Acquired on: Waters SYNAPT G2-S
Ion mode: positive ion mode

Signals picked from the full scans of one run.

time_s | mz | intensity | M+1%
270 | 171.080 | 2.9e3 | -
270 | 143.085 | 2.9e3 | -
270 | 203.107 | 2.8e3 | -
270 | 119.086 | 2.7e3 | -
270 | 133.101 | 2.6e3 | -
270 | 131.086 | 2.6e3 | -
270 | 132.081 | 2.6e3 | -
270 | 128.062 | 2.5e3 | -
270 | 183.117 | 2.5e3 | -
270 | 235.096 | 2.2e3 | -
270 | 157.101 | 2.1e3 | -
270 | 189.128 | 1.9e3 | -
270 | 109.101 | 1.8e3 | -
270 | 187.112 | 1.7e3 | -
270 | 213.127 | 1.7e3 | -
270 | 145.064 | 1.6e3 | -
270 | 181.122 | 1.5e3 | -
270 | 155.085 | 1.5e3 | -
270 | 237.148 | 1.4e3 | -
270 | 115.054 | 1.4e3 | -
270 | 169.101 | 1.2e3 | -
270 | 207.138 | 1.1e3 | -
270 | 281.136 | 1.1e3 | -
270 | 232.997 | 1.0e3 | -
270 | 199.112 | 1.0e3 | -
270 | 185.133 | 1.0e3 | -
270 | 171.117 | 1.0e3 | -
270 | 165.070 | 8.8e2 | -
270 | 167.086 | 7.7e2 | -
270 | 245.117 | 6.9e2 | -
274 | 351.104 | 2.2e3 | -
274 | 451.153 | 1.9e3 | -
274 | 409.182 | 1.6e3 | -
274 | 175.112 | 1.6e3 | -
274 | 460.101 | 1.2e3 | -
274 | 207.103 | 1.0e3 | -
274 | 453.207 | 8.7e2 | -
274 | 107.049 | 7.0e2 | -
274 | 179.066 | 5.9e2 | -
274 | 120.081 | 5.8e2 | -
279 | 218.928 | 1.2e3 | -
279 | 397.143 | 6.3e2 | -
279 | 339.177 | 4.7e2 | -
279 | 193.132 | 4.4e2 | -
282 | 297.167 | 1.4e3 | -
282 | 387.160 | 9.9e2 | -
282 | 208.944 | 8.6e2 | -
282 | 315.117 | 6.5e2 | -
282 | 317.211 | 5.3e2 | -
282 | 187.126 | 4.9e2 | -
282 | 545.284 | 3.9e2 | -
282 | 287.917 | 2.7e2 | -
287 | 231.138 | 2.8e3 | -
287 | 223.132 | 2.0e3 | -
287 | 291.120 | 1.9e3 | -
287 | 273.110 | 1.6e3 | -
287 | 163.111 | 1.6e3 | -
287 | 201.127 | 1.5e3 | -
287 | 266.060 | 8.9e2 | -
287 | 273.074 | 4.5e2 | -
290 | 395.252 | 9.6e2 | -
290 | 142.968 | 6.7e2 | -
290 | 489.192 | 4.2e2 | -
294 | 163.075 | 2.3e3 | -
294 | 307.151 | 2.1e3 | -
294 | 191.143 | 1.8e3 | -
294 | 141.959 | 1.1e3 | -
294 | 117.935 | 1.1e3 | -
294 | 245.894 | 8.4e2 | -
294 | 411.197 | 6.1e2 | -
294 | 283.167 | 4.6e2 | -
294 | 393.148 | 4.6e2 | -
299 | 165.091 | 1.7e3 | -
299 | 537.230 | 1.7e3 | -
299 | 126.971 | 1.2e3 | -
299 | 307.115 | 1.2e3 | -
299 | 486.230 | 6.6e2 | -
299 | 131.951 | 5.8e2 | -
299 | 179.917 | 5.3e2 | -
299 | 280.096 | 3.4e2 | -
299 | 412.164 | 3.2e2 | -
299 | 130.065 | 2.3e2 | -
302 | 253.142 | 2.8e3 | -
302 | 457.203 | 2.3e3 | -
302 | 305.185 | 1.7e3 | 18
302 | 223.169 | 1.1e3 | -
302 | 361.199 | 9.2e2 | -
302 | 371.202 | 8.0e2 | -
302 | 471.181 | 3.4e2 | -
302 | 279.863 | 2.6e2 | -
302 | 369.091 | 2.6e2 | -
302 | 143.959 | 2.5e2 | -
302 | 111.969 | 2.0e2 | -
307 | 153.018 | 2.8e3 | -
307 | 177.054 | 2.7e3 | -
307 | 191.107 | 2.1e3 | -
307 | 149.096 | 1.7e3 | -
307 | 199.021 | 1.7e3 | -
307 | 179.035 | 1.6e3 | -
307 | 125.986 | 1.3e3 | -
307 | 161.060 | 8.2e2 | -
307 | 465.170 | 5.2e2 | -
307 | 445.108 | 3.6e2 | -
307 | 411.234 | 3.5e2 | -
307 | 220.933 | 2.2e2 | -
310 | 223.095 | 1.5e3 | -
310 | 263.088 | 1.2e3 | -
310 | 307.860 | 3.5e2 | -
310 | 116.951 | 2.5e2 | -
310 | 289.122 | 2.2e2 | -
315 | 113.964 | 2.7e3 | -
315 | 268.910 | 1.6e3 | -
315 | 151.922 | 1.3e3 | -
315 | 287.093 | 4.6e2 | -
315 | 168.102 | 4.2e2 | -
315 | 286.921 | 3.2e2 | -
318 | 159.957 | 1.1e3 | -
318 | 223.907 | 1.0e3 | -
318 | 142.966 | 8.8e2 | -
318 | 344.150 | 8.7e2 | -
318 | 130.966 | 8.2e2 | -
318 | 345.179 | 7.2e2 | -
318 | 317.212 | 6.8e2 | -
318 | 207.111 | 4.4e2 | -
318 | 311.128 | 4.3e2 | -
318 | 282.221 | 3.8e2 | -
322 | 429.170 | 2.9e3 | -
322 | 297.167 | 2.6e3 | -
322 | 318.227 | 1.4e3 | -
322 | 158.961 | 1.1e3 | -
322 | 112.956 | 9.6e2 | -
322 | 370.222 | 9.3e2 | -
322 | 167.917 | 9.1e2 | -
322 | 114.971 | 6.8e2 | -
322 | 196.913 | 4.8e2 | -
322 | 357.841 | 3.4e2 | -
322 | 145.930 | 3.4e2 | -
322 | 221.048 | 2.2e2 | -
327 | 223.095 | 2.3e3 | -
327 | 190.933 | 1.9e3 | -
327 | 236.939 | 1.0e3 | -
327 | 201.956 | 7.5e2 | -
327 | 384.145 | 5.9e2 | -
327 | 181.933 | 5.7e2 | -
327 | 214.918 | 4.8e2 | -
327 | 269.908 | 4.0e2 | -
327 | 199.180 | 3.8e2 | -
330 | 407.130 | 1.9e3 | -
330 | 245.078 | 9.8e2 | -
330 | 107.049 | 9.0e2 | -
330 | 209.927 | 5.7e2 | -
330 | 331.208 | 4.9e2 | -
330 | 101.940 | 3.8e2 | -
330 | 191.933 | 2.6e2 | -
335 | 123.081 | 2.8e3 | -
335 | 255.210 | 2.3e3 | -
335 | 363.104 | 2.1e3 | -
335 | 203.106 | 1.8e3 | -
335 | 147.044 | 7.7e2 | -
335 | 209.939 | 7.2e2 | -
335 | 193.918 | 3.1e2 | -
338 | 473.197 | 2.5e3 | -
338 | 341.121 | 2.4e3 | -
338 | 401.178 | 1.6e3 | -
338 | 329.121 | 7.5e2 | -
338 | 171.100 | 3.0e2 | -
343 | 144.992 | 9.4e2 | -
343 | 191.941 | 5.9e2 | -
343 | 250.899 | 5.8e2 | -
346 | 192.948 | 5.1e2 | -
346 | 231.102 | 5.0e2 | -
350 | 309.130 | 2.3e3 | -
355 | 307.114 | 2.3e3 | -
358 | 169.101 | 2.4e3 | -
358 | 499.213 | 2.4e3 | -
358 | 165.070 | 2.0e3 | -
358 | 152.062 | 1.9e3 | -
358 | 425.141 | 1.7e3 | -
358 | 243.138 | 1.7e3 | -
358 | 171.117 | 1.5e3 | -
358 | 215.143 | 1.4e3 | -
358 | 195.117 | 9.2e2 | -
358 | 193.086 | 4.6e2 | -
363 | 450.176 | 2.8e3 | -
363 | 245.117 | 2.7e3 | -
363 | 180.102 | 2.6e3 | -
363 | 219.138 | 2.1e3 | -
363 | 163.112 | 2.0e3 | -
363 | 217.122 | 1.8e3 | -
363 | 205.122 | 1.6e3 | -
363 | 261.111 | 1.2e3 | -
363 | 301.074 | 1.0e3 | -
363 | 185.095 | 6.8e2 | -
367 | 413.265 | 3.1e3 | -
367 | 235.169 | 2.9e3 | -
367 | 435.161 | 2.6e3 | -
367 | 501.229 | 2.6e3 | -
367 | 239.163 | 2.2e3 | -
367 | 433.146 | 1.1e3 | -
367 | 467.188 | 1.1e3 | -
